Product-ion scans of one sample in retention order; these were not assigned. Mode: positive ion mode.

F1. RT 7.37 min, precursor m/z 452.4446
#	m/z (Th)	INTENSITY
1	435.368	100
2	436.371	26
3	239.150	20
4	133.086	19
5	177.111	10
6	285.279	5
7	437.375	4
8	240.153	4
9	329.305	3
10	151.095	3
11	195.123	2
12	221.138	2
13	197.228	2

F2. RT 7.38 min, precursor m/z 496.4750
#	m/z (Th)	INTENSITY
1	479.394	100
2	283.176	41
3	480.393	22
4	133.085	17
5	177.114	15
6	481.396	14
7	285.275	14
8	329.302	10
9	241.258	7
10	435.368	7
11	341.158	5
12	467.259	5
13	178.118	5
14	195.122	5
15	284.177	5
16	158.093	5
17	158.116	5
18	199.094	5
19	481.335	5
20	367.730	5
21	253.159	5
22	295.263	5

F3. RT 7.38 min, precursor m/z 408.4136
#	m/z (Th)	INTENSITY
1	391.341	100
2	195.122	40
3	392.345	21
4	133.087	14
5	285.278	9
6	177.112	6
7	196.125	5
8	393.345	5
9	197.228	3
10	151.095	3
11	329.301	3

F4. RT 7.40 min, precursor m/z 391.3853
#	m/z (Th)	INTENSITY
1	195.123	100
2	133.087	58
3	177.110	38
4	178.116	24
5	285.277	16
6	127.145	13
7	151.097	13
8	347.318	13
9	196.126	11
10	255.891	10
11	157.105	10
12	107.069	9
13	197.128	9
14	325.217	9
15	99.119	8
16	105.071	8
17	132.994	8
18	389.237	8
19	195.084	8
20	111.117	8
21	183.134	8
22	197.010	8

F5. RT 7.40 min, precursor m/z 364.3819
#	m/z (Th)	INTENSITY
1	151.096	100
2	347.315	71
3	133.085	37
4	348.318	21
5	152.099	7
6	243.101	7
7	107.069	5
8	197.225	5
9	285.276	4
10	141.160	3
11	349.322	3
12	115.126	3
13	153.168	3
14	127.147	3
15	263.232	3
16	89.060	2
17	113.134	2
18	327.271	2
19	341.728	2
20	345.302	2
21	155.180	2
22	362.128	2

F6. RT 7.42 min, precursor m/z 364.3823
#	m/z (Th)	INTENSITY
1	347.316	100
2	151.096	84
3	133.085	34
4	348.319	26
5	285.276	15
6	108.045	14
7	152.104	13
8	113.132	12
9	163.026	12
10	216.057	11
11	163.072	11
12	223.086	10
13	349.664	10
14	107.070	9
15	141.166	9
16	244.094	9
17	271.279	9
18	342.703	9
19	116.054	9
20	209.187	9
21	345.106	9
22	190.169	8

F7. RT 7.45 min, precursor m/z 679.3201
#	m/z (Th)	INTENSITY
1	365.136	100
2	337.103	43
3	366.142	23
4	338.108	15
5	367.141	4
6	95.088	2
7	337.151	2

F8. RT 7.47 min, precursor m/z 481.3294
#	m/z (Th)	INTENSITY
1	466.395	100
2	141.112	90
3	421.344	85
4	252.271	70
5	132.108	65
6	465.353	65
7	193.128	60
8	330.151	60
9	119.087	58
10	219.216	58
11	282.223	58
12	287.198	58
13	337.255	58
14	152.116	55
15	228.133	55
16	296.231	55
17	426.383	55
18	97.070	52
19	133.086	52
20	221.237	52
21	125.095	50
22	161.135	50

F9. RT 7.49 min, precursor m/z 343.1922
#	m/z (Th)	INTENSITY
1	163.075	100
2	105.034	53
3	164.078	29
4	106.042	11
5	211.164	6
6	117.073	6
7	341.263	6
8	173.221	6
9	287.276	6
10	163.974	6
11	232.145	5
12	341.372	5
13	135.121	5
14	209.158	5

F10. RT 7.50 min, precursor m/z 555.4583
#	m/z (Th)	INTENSITY
1	309.277	100
2	546.884	41
3	547.381	35
4	310.281	26
5	549.359	21
6	553.369	12
7	311.292	11
8	549.866	11
9	113.058	10
10	473.318	10
11	537.398	10
12	553.274	8
13	239.137	8
14	259.106	8
15	102.065	7
16	345.225	7
17	133.087	7
18	191.180	7
19	251.073	7
20	522.025	7
21	137.107	7
22	153.091	7

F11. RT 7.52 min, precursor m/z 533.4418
#	m/z (Th)	INTENSITY
1	309.279	100
2	310.281	48
3	525.375	45
4	524.873	32
5	531.350	26
6	527.352	25
7	457.349	23
8	527.849	21
9	452.394	18
10	311.289	14
11	526.375	13
12	365.131	11
13	435.365	10
14	453.400	10
15	525.944	10
16	528.354	10
17	321.244	9
18	501.416	9
19	102.067	9
20	272.184	9
21	109.068	9
22	384.794	9

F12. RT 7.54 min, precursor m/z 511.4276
#	m/z (Th)	INTENSITY
1	309.278	100
2	502.861	46
3	310.281	33
4	505.334	32
5	503.352	25
6	503.870	16
7	506.342	14
8	183.086	10
9	310.339	10
10	218.097	10
11	282.765	9
12	485.313	9
13	97.098	9
14	109.104	9
15	265.255	9
16	122.064	8
17	131.068	8
18	133.090	8
19	362.268	8
20	373.221	8
21	93.065	8
22	181.130	8

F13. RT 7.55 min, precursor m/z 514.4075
#	m/z (Th)	INTENSITY
1	309.279	100
2	505.334	99
3	310.281	52
4	512.366	38
5	511.375	32
6	505.833	32
7	503.359	29
8	511.868	29
9	502.861	26
10	512.396	24
11	121.103	23
12	133.084	21
13	210.114	20
14	506.838	19
15	320.241	17
16	177.090	16
17	95.049	15
18	232.134	14
19	340.212	14
20	502.795	14
21	139.109	14
22	503.865	14

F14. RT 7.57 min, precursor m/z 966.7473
#	m/z (Th)	INTENSITY
1	962.702	100
2	287.175	96
3	310.288	67
4	191.188	57
5	225.042	57
6	559.416	50
7	457.316	48
8	186.027	46
9	309.276	46
10	470.363	46
11	507.357	46
12	612.393	46
13	624.427	46
14	925.471	46
15	964.744	46
16	213.049	43
17	227.062	43
18	310.749	43
19	355.304	43
20	359.098	43
21	392.248	43
22	496.369	43

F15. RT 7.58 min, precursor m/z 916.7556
#	m/z (Th)	INTENSITY
1	309.278	100
2	310.283	25
3	789.989	16
4	899.634	13
5	677.976	7
6	900.630	7
7	247.929	6
8	545.959	5
9	438.345	4
10	299.926	4
11	311.283	4
12	353.300	4
13	675.973	4
14	220.206	4
15	265.245	4
16	565.969	4
17	188.135	3
18	133.082	3
19	454.943	3
20	563.983	3
21	230.853	3
22	309.213	3

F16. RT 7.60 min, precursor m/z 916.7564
#	m/z (Th)	INTENSITY
1	309.277	100
2	677.976	28
3	310.284	25
4	453.951	19
5	678.969	15
6	899.624	12
7	545.957	12
8	543.950	11
9	901.633	11
10	268.920	10
11	662.982	10
12	565.962	10
13	675.935	10
14	789.993	10
15	168.107	9
16	272.164	9
17	319.924	9
18	125.135	9
19	296.156	9
20	341.933	9
21	433.945	9
22	769.995	9

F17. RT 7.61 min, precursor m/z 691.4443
#	m/z (Th)	INTENSITY
1	571.417	100
2	573.423	28
3	572.421	28
4	213.107	21
5	388.328	18
6	309.127	17
7	245.008	17
8	337.104	16
9	121.065	16
10	107.010	15
11	313.162	15
12	492.373	15
13	230.889	14
14	237.073	14
15	179.182	14
16	435.311	14
17	507.335	14
18	313.201	13
19	153.094	13
20	239.090	13
21	303.063	13
22	483.361	13

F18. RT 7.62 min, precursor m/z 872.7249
#	m/z (Th)	INTENSITY
1	309.279	100
2	310.281	22
3	855.624	15
4	121.100	13
5	752.751	12
6	311.324	9
7	856.592	9
8	453.330	9
9	557.373	9
10	105.033	8
11	89.060	8
12	211.138	8
13	301.100	8
14	439.348	8
15	869.581	8
16	192.193	8
17	133.083	8
18	201.111	8
19	466.216	8
20	870.654	8
21	308.779	7
22	311.279	7

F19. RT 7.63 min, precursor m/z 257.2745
#	m/z (Th)	INTENSITY
1	163.077	100
2	103.074	85
3	121.101	63
4	149.131	52
5	117.090	49
6	153.126	49
7	131.105	48
8	145.122	45
9	215.202	39
10	219.209	37
11	171.139	36
12	89.066	35
13	181.157	34
14	123.115	31
15	213.188	31
16	174.153	29
17	109.097	28
18	135.123	27
19	115.079	26
20	177.149	26
21	108.088	25
22	167.146	25

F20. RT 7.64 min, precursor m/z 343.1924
#	m/z (Th)	INTENSITY
1	163.075	100
2	105.034	34
3	164.078	18
4	201.149	5
5	123.079	4
6	135.089	4
7	331.207	4
8	161.128	4
9	313.206	4
10	240.228	4
11	325.269	4
12	98.071	3
13	106.036	3
14	314.208	3
15	203.058	3
16	263.196	3
17	293.227	3
18	99.088	3
19	302.219	3

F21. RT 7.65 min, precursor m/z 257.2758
#	m/z (Th)	INTENSITY
1	103.075	100
2	131.105	69
3	187.168	63
4	163.075	49
5	159.137	41
6	173.154	40
7	109.101	38
8	219.211	38
9	117.091	33
10	150.137	33
11	139.110	32
12	95.087	31
13	135.115	31
14	145.121	28
15	237.221	28
16	191.159	26
17	149.129	25
18	153.129	25
19	201.184	25
20	215.200	22
21	101.058	20
22	125.132	20

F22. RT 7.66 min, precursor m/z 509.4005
#	m/z (Th)	INTENSITY
1	507.390	100
2	257.246	62
3	493.362	62
4	495.363	60
5	507.329	60
6	135.123	48
7	239.239	48
8	506.351	48
9	146.105	47
10	471.327	47
11	500.889	47
12	327.760	45
13	133.081	41
14	165.160	41
15	210.111	41
16	507.272	41
17	212.052	40
18	236.136	40
19	447.459	40
20	467.315	40
21	492.397	40
22	183.097	38

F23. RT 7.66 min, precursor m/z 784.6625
#	m/z (Th)	INTENSITY
1	309.279	100
2	310.280	23
3	767.546	18
4	768.541	11
5	133.081	7
6	311.286	6
7	441.363	6
8	529.364	6
9	781.514	6
10	782.424	6
11	781.425	6
12	211.144	5
13	539.813	5
14	161.105	5
15	221.140	5
16	431.294	5
17	613.309	5
18	95.088	5
19	263.148	5
20	283.149	5
21	290.971	5
22	384.291	5

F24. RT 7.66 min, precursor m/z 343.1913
#	m/z (Th)	INTENSITY
1	163.075	100
2	105.032	37
3	164.077	18
4	106.038	8
5	309.206	7
6	213.168	5
7	271.207	5
8	326.283	5
9	341.291	5
10	123.112	5
11	135.091	5
12	303.242	5
13	165.078	4
14	259.183	4
15	301.141	4
16	107.033	4
17	162.919	4
18	201.128	4
19	209.119	4
20	245.067	4

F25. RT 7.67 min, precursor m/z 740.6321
#	m/z (Th)	INTENSITY
1	309.278	100
2	723.523	24
3	310.283	21
4	724.527	6
5	335.299	6
6	724.598	6
7	209.115	5
8	345.709	4
9	331.707	4
10	98.109	4
11	309.202	4
12	267.153	4
13	722.498	4
14	386.219	3
15	97.066	3
16	109.104	3
17	113.096	3
18	273.182	3
19	443.364	3
20	496.813	3
21	121.101	3
22	174.151	3

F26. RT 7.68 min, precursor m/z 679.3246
#	m/z (Th)	INTENSITY
1	365.136	100
2	337.103	58
3	366.140	24
4	338.106	16
5	367.139	4
6	309.278	4
7	233.179	3
8	353.299	3
9	135.084	3
10	227.057	3
11	328.283	3
12	180.144	3
13	292.136	3
14	364.990	3
15	380.239	3
16	440.347	3
17	239.241	2
18	109.099	2
19	177.920	2
20	311.132	2
21	426.773	2
22	599.337	2

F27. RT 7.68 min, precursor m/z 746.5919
#	m/z (Th)	INTENSITY
1	744.549	100
2	129.973	57
3	743.609	57
4	629.346	51
5	309.279	49
6	455.253	47
7	95.086	45
8	301.224	45
9	310.273	45
10	500.409	45
11	743.539	45
12	185.102	43
13	221.175	43
14	223.030	43
15	262.153	43
16	744.472	43
17	213.049	42
18	229.198	42
19	143.091	40
20	337.168	40
21	125.097	38
22	234.158	38

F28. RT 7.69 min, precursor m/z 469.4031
#	m/z (Th)	INTENSITY
1	157.084	100
2	453.332	91
3	213.113	67
4	205.128	61
5	175.096	51
6	239.152	43
7	239.234	42
8	205.197	35
9	425.332	35
10	435.327	35
11	451.377	35
12	467.393	34
13	450.359	32
14	201.167	30
15	329.306	30
16	149.098	29
17	340.215	29
18	161.130	28
19	261.110	28
20	203.175	27
21	206.198	27
22	310.304	27

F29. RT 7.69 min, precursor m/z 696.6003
#	m/z (Th)	INTENSITY
1	309.278	100
2	679.497	28
3	310.283	20
4	680.500	16
5	99.044	7
6	311.290	7
7	381.108	7
8	151.100	6
9	359.228	6
10	161.128	6
11	229.152	6
12	487.361	5
13	243.172	5
14	668.986	5
15	332.979	5
16	335.302	5
17	389.218	5
18	540.779	5
19	629.480	5
20	682.261	5
21	108.086	5
22	123.115	5

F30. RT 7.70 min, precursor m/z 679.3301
#	m/z (Th)	INTENSITY
1	365.136	100
2	337.104	41
3	366.139	20
4	338.107	11
5	309.278	6
6	367.145	3
7	676.464	2
8	339.106	2
9	677.458	2
10	677.423	2

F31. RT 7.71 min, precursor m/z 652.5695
#	m/z (Th)	INTENSITY
1	337.105	100
2	309.277	49
3	338.107	19
4	635.469	17
5	310.282	9
6	339.108	6
7	636.467	5
8	354.308	4
9	133.084	4
10	637.480	4
11	291.266	4
12	379.210	3
13	294.171	3
14	185.131	3
15	462.198	3
16	131.066	3
17	193.098	3
18	262.220	3
19	298.957	3
20	311.288	3
21	151.144	3
22	340.102	3

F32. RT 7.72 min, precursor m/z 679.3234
#	m/z (Th)	INTENSITY
1	365.136	100
2	337.104	52
3	366.139	23
4	338.109	10
5	676.451	3
6	677.428	3
7	339.113	3
8	367.141	3

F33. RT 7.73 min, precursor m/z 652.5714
#	m/z (Th)	INTENSITY
1	337.104	100
2	309.275	18
3	338.107	14
4	635.477	10
5	636.472	6
6	310.283	5
7	585.281	5
8	227.134	4
9	409.201	4
10	527.344	4
11	637.437	4
12	293.159	4
13	397.217	4
14	123.079	4
15	337.018	4
16	339.288	4
17	371.250	4
18	360.744	3
19	133.090	3
20	143.084	3
21	215.027	3
22	309.192	3

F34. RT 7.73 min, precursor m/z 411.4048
#	m/z (Th)	INTENSITY
1	255.223	100
2	137.132	96
3	168.096	96
4	95.084	92
5	119.087	92
6	141.093	92
7	221.149	92
8	285.184	92
9	358.241	92
10	403.259	92
11	211.150	88
12	217.076	88
13	272.213	88
14	325.177	88
15	409.324	88
16	107.045	84
17	117.056	84
18	145.103	84
19	180.109	84
20	269.132	84
21	393.347	84
22	401.261	84

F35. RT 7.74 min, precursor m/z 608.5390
#	m/z (Th)	INTENSITY
1	309.278	100
2	591.451	35
3	310.282	27
4	592.449	16
5	425.336	16
6	365.133	9
7	153.096	9
8	593.447	9
9	177.095	9
10	265.135	8
11	279.242	8
12	313.199	8
13	215.184	8
14	266.143	8
15	355.170	8
16	441.361	8
17	462.334	8
18	168.112	7
19	313.239	7
20	343.214	7
21	354.305	7
22	545.417	7

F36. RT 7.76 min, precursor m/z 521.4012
#	m/z (Th)	INTENSITY
1	313.273	100
2	227.128	93
3	245.137	90
4	483.366	67
5	484.372	58
6	246.142	45
7	309.282	38
8	125.096	37
9	519.366	32
10	314.279	27
11	485.368	26
12	315.286	25
13	189.114	17
14	519.334	17
15	118.071	15
16	180.131	14
17	126.100	14
18	181.103	14
19	229.128	14
20	310.292	14
21	518.357	14
22	518.841	14

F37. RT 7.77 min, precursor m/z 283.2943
#	m/z (Th)	INTENSITY
1	247.242	100
2	265.253	59
3	163.147	58
4	149.131	50
5	177.163	49
6	135.116	46
7	181.159	45
8	125.096	42
9	121.101	35
10	167.144	33
11	139.112	33
12	191.179	33
13	209.188	31
14	109.102	30
15	153.126	27
16	151.146	25
17	123.117	23
18	107.086	22
19	97.102	21
20	95.085	18
21	195.174	18
22	248.246	17

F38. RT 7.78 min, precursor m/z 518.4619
#	m/z (Th)	INTENSITY
1	313.275	100
2	309.279	81
3	245.139	73
4	483.367	45
5	227.126	35
6	314.273	21
7	503.390	18
8	484.372	17
9	310.284	15
10	246.145	14
11	177.092	14
12	125.094	10
13	403.090	8
14	225.107	7
15	105.030	6
16	121.026	6
17	221.149	6
18	218.187	6
19	365.138	6
20	101.099	5
21	107.089	5
22	190.117	5

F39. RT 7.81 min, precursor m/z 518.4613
#	m/z (Th)	INTENSITY
1	245.138	100
2	313.272	69
3	227.126	62
4	483.368	29
5	484.369	14
6	314.275	14
7	246.142	13
8	228.129	9
9	481.350	9
10	125.096	7
11	178.090	7
12	482.353	7
13	243.123	6
14	244.121	6
15	516.353	6
16	207.098	4
17	309.271	4
18	515.370	4
19	177.091	4
20	95.086	3
21	109.106	3
22	171.100	3

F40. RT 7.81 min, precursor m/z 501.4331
#	m/z (Th)	INTENSITY
1	227.127	100
2	313.274	86
3	245.139	66
4	483.365	52
5	484.370	22
6	243.124	16
7	107.085	15
8	246.135	13
9	315.278	11
10	125.095	10
11	499.393	10
12	228.130	10
13	189.113	10
14	240.235	9
15	314.279	8
16	482.362	8
17	485.367	8
18	171.102	8
19	481.358	7
20	229.133	7
21	163.112	6
22	239.231	6

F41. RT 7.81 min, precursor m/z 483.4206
#	m/z (Th)	INTENSITY
1	481.347	100
2	133.082	38
3	227.125	38
4	125.096	34
5	153.125	26
6	92.059	24
7	142.117	24
8	299.091	24
9	112.083	22
10	136.177	22
11	230.871	21
12	283.176	21
13	421.376	21
14	201.077	20
15	337.163	20
16	398.236	20
17	185.131	19
18	297.231	19
19	463.412	19
20	464.403	19
21	141.114	18
22	153.089	18

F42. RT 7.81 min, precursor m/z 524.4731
#	m/z (Th)	INTENSITY
1	521.349	100
2	522.348	59
3	479.403	46
4	507.420	32
5	165.163	28
6	521.207	27
7	383.313	24
8	133.091	23
9	195.136	22
10	314.278	22
11	345.306	22
12	493.450	22
13	149.093	21
14	212.104	21
15	241.077	21
16	147.114	20
17	194.129	20
18	493.370	20
19	177.106	19
20	209.115	19
21	222.143	19
22	492.364	19

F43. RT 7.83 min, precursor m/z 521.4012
#	m/z (Th)	INTENSITY
1	483.368	100
2	227.127	77
3	245.135	47
4	484.371	47
5	313.274	25
6	228.131	19
7	485.378	14
8	314.277	10
9	518.411	9
10	507.425	8
11	479.403	8
12	107.088	8
13	373.325	8
14	474.347	7
15	505.415	7
16	519.366	7
17	109.101	7
18	126.097	7
19	177.115	7
20	273.139	7
21	120.087	7
22	165.124	7

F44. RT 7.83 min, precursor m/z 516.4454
#	m/z (Th)	INTENSITY
1	483.369	100
2	227.128	81
3	245.137	64
4	313.273	61
5	481.355	55
6	484.376	46
7	243.122	14
8	125.098	11
9	228.128	9
10	228.151	9
11	314.271	9
12	482.353	8
13	485.374	8
14	123.078	7
15	251.044	6
16	239.235	6
17	498.391	5
18	124.983	5
19	189.108	5
20	83.050	5
21	154.092	5
22	330.679	4

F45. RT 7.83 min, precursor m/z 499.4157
#	m/z (Th)	INTENSITY
1	483.368	100
2	227.128	58
3	313.272	50
4	245.139	26
5	484.369	24
6	314.275	11
7	481.354	10
8	243.121	9
9	246.140	9
10	228.131	8
11	125.098	7
12	482.358	7
13	171.102	6
14	97.101	6
15	189.116	6
16	107.084	6
17	106.868	5
18	103.057	5
19	124.087	5
20	252.243	4
21	407.346	4
22	479.402	4

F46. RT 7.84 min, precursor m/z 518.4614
#	m/z (Th)	INTENSITY
1	483.369	100
2	227.128	67
3	313.272	42
4	245.138	39
5	484.373	34
6	125.096	11
7	246.142	10
8	314.276	10
9	228.130	8
10	485.376	7
11	171.103	5
12	189.114	5
13	243.115	4
14	229.129	3
15	309.282	3
16	97.101	3
17	95.086	3
18	331.284	3
19	135.114	2
20	481.354	2
21	153.023	2
22	172.116	2

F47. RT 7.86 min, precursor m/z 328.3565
#	m/z (Th)	INTENSITY
1	310.310	100
2	149.059	52
3	275.274	40
4	111.120	28
5	212.196	25
6	285.269	24
7	300.331	16
8	163.151	16
9	177.168	16
10	258.173	16
11	276.265	16
12	179.180	15
13	139.114	15
14	139.146	14
15	153.123	14
16	176.991	14
17	293.289	14
18	142.122	13
19	147.116	13
20	203.104	13
21	255.290	13
22	279.172	13

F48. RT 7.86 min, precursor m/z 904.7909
#	m/z (Th)	INTENSITY
1	115.111	100
2	902.661	86
3	495.363	83
4	154.003	69
5	251.139	67
6	602.520	67
7	117.093	64
8	177.133	64
9	283.062	61
10	338.205	61
11	101.099	58
12	327.160	58
13	415.265	58
14	194.091	56
15	393.339	56
16	425.221	56
17	425.705	56
18	465.329	56
19	482.326	56
20	231.189	53
21	267.147	53
22	270.154	53

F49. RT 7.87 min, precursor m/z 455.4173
#	m/z (Th)	INTENSITY
1	239.243	100
2	231.197	81
3	453.332	81
4	191.182	78
5	313.274	68
6	438.475	66
7	97.099	59
8	309.206	59
9	434.741	59
10	109.101	56
11	112.089	56
12	177.160	56
13	231.146	56
14	390.332	56
15	148.114	54
16	279.229	54
17	299.267	54
18	311.261	54
19	387.271	54
20	423.321	54
21	107.082	51
22	217.190	51

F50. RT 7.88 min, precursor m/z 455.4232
#	m/z (Th)	INTENSITY
1	239.235	100
2	141.113	91
3	125.095	83
4	453.343	62
5	143.104	46
6	240.245	46
7	125.046	45
8	173.158	43
9	263.270	40
10	267.179	38
11	249.717	37
12	161.097	34
13	311.215	34
14	313.276	34
15	439.308	34
16	112.088	32
17	117.091	32
18	189.107	32
19	191.174	32
20	410.787	32
21	414.377	32
22	174.153	31

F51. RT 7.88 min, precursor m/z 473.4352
#	m/z (Th)	INTENSITY
1	455.374	100
2	313.275	46
3	456.371	23
4	217.141	23
5	239.236	17
6	314.279	13
7	125.096	8
8	427.360	7
9	240.237	6
10	457.384	6
11	220.153	6
12	362.226	6
13	199.130	5
14	109.100	5
15	413.370	4
16	201.097	4
17	382.800	4
18	471.340	4
19	280.276	4
20	332.282	4
21	414.373	4
22	137.134	4

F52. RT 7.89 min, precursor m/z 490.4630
#	m/z (Th)	INTENSITY
1	455.372	100
2	313.274	44
3	456.377	39
4	217.142	21
5	314.273	19
6	475.330	12
7	239.236	11
8	457.365	10
9	117.069	8
10	125.099	8
11	152.994	8
12	338.040	8
13	171.006	7
14	199.173	7
15	293.227	7
16	445.317	7
17	454.002	7
18	101.952	7
19	161.127	7
20	195.086	7
21	399.328	7
22	405.293	7

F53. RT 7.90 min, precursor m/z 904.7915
#	m/z (Th)	INTENSITY
1	173.153	100
2	347.274	87
3	887.656	77
4	231.190	72
5	732.041	69
6	117.090	64
7	258.237	64
8	428.359	62
9	887.036	62
10	194.986	59
11	257.043	59
12	655.406	59
13	240.238	56
14	425.324	56
15	568.401	56
16	134.104	54
17	201.167	54
18	445.292	54
19	448.339	54
20	141.072	51
21	257.199	51
22	455.367	51

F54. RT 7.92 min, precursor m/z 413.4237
#	m/z (Th)	INTENSITY
1	411.362	100
2	395.366	38
3	396.370	13
4	171.117	5
5	159.119	5
6	95.085	5
7	119.085	5
8	255.204	5
9	117.069	4
10	135.116	4
11	283.239	4
12	213.165	4
13	393.357	4
14	187.149	4
15	394.343	4
16	397.373	4
17	106.076	4
18	111.115	4
19	245.188	3
20	411.237	3
21	303.336	3
22	107.086	3

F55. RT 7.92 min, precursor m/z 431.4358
#	m/z (Th)	INTENSITY
1	413.378	100
2	395.366	33
3	414.381	27
4	396.368	26
5	199.151	17
6	133.104	15
7	415.386	15
8	414.115	12
9	141.090	12
10	214.165	12
11	228.184	11
12	289.183	11
13	238.283	11
14	91.058	10
15	203.183	10
16	421.237	10
17	185.133	10
18	393.351	10
19	133.127	10
20	273.142	10
21	135.121	9
22	145.098	9

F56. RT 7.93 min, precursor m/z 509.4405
#	m/z (Th)	INTENSITY
1	193.125	100
2	227.126	75
3	387.231	63
4	265.180	60
5	228.130	58
6	207.141	55
7	279.232	55
8	284.171	55
9	469.337	55
10	475.348	55
11	101.065	53
12	172.105	53
13	438.142	53
14	191.177	50
15	207.216	50
16	297.262	50
17	297.296	50
18	469.790	50
19	506.348	50
20	507.369	50
21	95.045	48
22	277.219	48

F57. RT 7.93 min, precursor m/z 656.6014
#	m/z (Th)	INTENSITY
1	639.504	100
2	640.514	49
3	313.323	48
4	338.108	43
5	654.459	38
6	653.439	33
7	257.151	30
8	211.144	27
9	343.144	27
10	333.211	25
11	291.110	24
12	343.211	24
13	623.460	24
14	119.078	23
15	120.089	23
16	153.089	23
17	275.220	23
18	385.239	23
19	642.148	23
20	125.095	22
21	175.131	22
22	209.118	22

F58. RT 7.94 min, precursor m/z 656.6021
#	m/z (Th)	INTENSITY
1	639.499	100
2	653.437	32
3	641.507	31
4	133.087	26
5	313.311	25
6	339.112	25
7	640.510	25
8	338.106	24
9	654.521	24
10	221.137	24
11	595.466	22
12	556.851	21
13	654.465	21
14	221.006	20
15	271.715	20
16	185.136	19
17	461.355	19
18	177.107	18
19	249.136	18
20	264.039	18
21	639.432	18
22	93.072	17

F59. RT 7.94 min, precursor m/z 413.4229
#	m/z (Th)	INTENSITY
1	411.361	100
2	396.369	7
3	93.076	6
4	325.335	6
5	105.034	6
6	161.992	6
7	130.071	6
8	265.090	6
9	271.246	5
10	135.118	5
11	159.120	5
12	382.729	5
13	403.294	5
14	145.104	5
15	158.113	5
16	261.171	5
17	329.952	5
18	372.250	5
19	410.884	5
20	411.259	5
21	121.101	5
22	144.094	5

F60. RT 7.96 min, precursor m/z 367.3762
#	m/z (Th)	INTENSITY
1	365.135	100
2	159.117	4
3	145.100	4
4	157.099	3
5	273.254	3
6	105.069	3
7	133.101	3
8	199.146	2
9	107.087	2

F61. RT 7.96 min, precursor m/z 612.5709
#	m/z (Th)	INTENSITY
1	595.479	100
2	596.482	24
3	177.108	18
4	309.275	18
5	341.279	12
6	425.344	12
7	597.463	10
8	169.087	10
9	357.327	10
10	95.084	9
11	207.098	9
12	239.167	9
13	243.162	9
14	245.076	9
15	309.169	9
16	313.310	9
17	450.340	9
18	507.424	9
19	335.246	9
20	443.355	9
21	133.063	9
22	141.109	9

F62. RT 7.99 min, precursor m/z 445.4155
#	m/z (Th)	INTENSITY
1	427.357	100
2	287.201	36
3	428.359	30
4	409.345	23
5	443.337	22
6	229.149	22
7	245.156	21
8	273.191	20
9	233.156	19
10	425.333	19
11	443.272	19
12	123.117	18
13	147.113	17
14	255.172	17
15	391.332	16
16	247.168	16
17	111.119	14
18	117.069	13
19	426.339	13
20	238.160	12
21	315.234	12
22	115.006	11

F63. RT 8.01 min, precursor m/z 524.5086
#	m/z (Th)	INTENSITY
1	507.422	100
2	133.085	23
3	508.427	20
4	509.432	12
5	283.174	11
6	221.140	11
7	509.388	10
8	522.221	10
9	284.176	8
10	135.089	8
11	522.120	8
12	222.149	7
13	315.361	7
14	521.209	7
15	155.177	7
16	249.224	7
17	151.110	7
18	239.164	7
19	315.287	7
20	380.206	7
21	145.107	6
22	179.145	6

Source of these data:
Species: Homo sapiens
Acquired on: maXis
Material: skin swab
Study: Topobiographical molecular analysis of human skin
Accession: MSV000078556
